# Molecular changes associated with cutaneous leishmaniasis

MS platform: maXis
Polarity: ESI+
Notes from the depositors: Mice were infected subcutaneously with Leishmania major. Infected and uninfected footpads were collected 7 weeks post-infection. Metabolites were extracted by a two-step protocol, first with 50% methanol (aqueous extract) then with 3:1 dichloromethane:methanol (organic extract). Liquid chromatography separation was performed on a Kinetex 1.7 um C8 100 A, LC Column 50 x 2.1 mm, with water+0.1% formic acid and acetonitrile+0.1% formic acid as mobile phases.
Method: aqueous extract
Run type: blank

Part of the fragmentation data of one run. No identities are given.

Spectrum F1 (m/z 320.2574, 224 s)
123.0625[1698]
129.0792[1472]
213.0148[1283]
216.9283[1283]
238.0791[1472]
263.0311[1547]
267.1539[1510]
274.9632[1283]
277.0923[1283]
320.2549[10000]

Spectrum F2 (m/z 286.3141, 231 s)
85.0619[761]
95.0861[761]
105.0363[804]
132.9400[870]
155.0900[1130]
169.0177[1108]
194.9922[804]
268.3098[804]
284.3294[10000]
286.3125[4087]

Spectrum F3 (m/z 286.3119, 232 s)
86.0604[682]
105.0423[377]
116.9743[541]
120.0866[400]
138.1389[588]
156.0855[435]
197.8942[412]
231.0845[388]
284.3336[10000]
286.3113[1035]

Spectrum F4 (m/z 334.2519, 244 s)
81.0706[455]
91.0543[10000]
92.0575[459]
93.0679[583]
95.0844[467]
123.1215[352]
240.2685[2142]
241.2723[608]
263.2369[579]
332.3313[2151]

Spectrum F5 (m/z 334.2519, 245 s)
81.0713[377]
83.0865[657]
91.0547[10000]
93.0676[393]
95.0843[630]
119.0898[382]
125.0974[382]
133.0997[436]
240.2715[2219]
332.3311[2505]

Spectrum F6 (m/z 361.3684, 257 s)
91.0545[10000]
92.0584[613]
268.3008[2520]
269.3017[610]
361.3651[826]

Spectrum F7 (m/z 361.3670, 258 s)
91.0539[10000]
92.0587[562]
268.2997[1896]
269.3004[214]
361.3617[1084]

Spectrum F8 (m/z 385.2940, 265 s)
95.0863[789]
97.0656[771]
105.0689[602]
121.0721[827]
131.0469[733]
156.9782[620]
163.0291[865]
202.9884[752]
349.3125[602]
385.2932[10000]

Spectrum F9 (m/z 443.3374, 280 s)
74.9567[1356]
81.0691[1763]
89.9500[1661]
115.9643[1423]
126.8870[1593]
153.0052[1559]
188.9912[1254]
215.0964[1831]
215.9887[1220]
443.3330[10000]
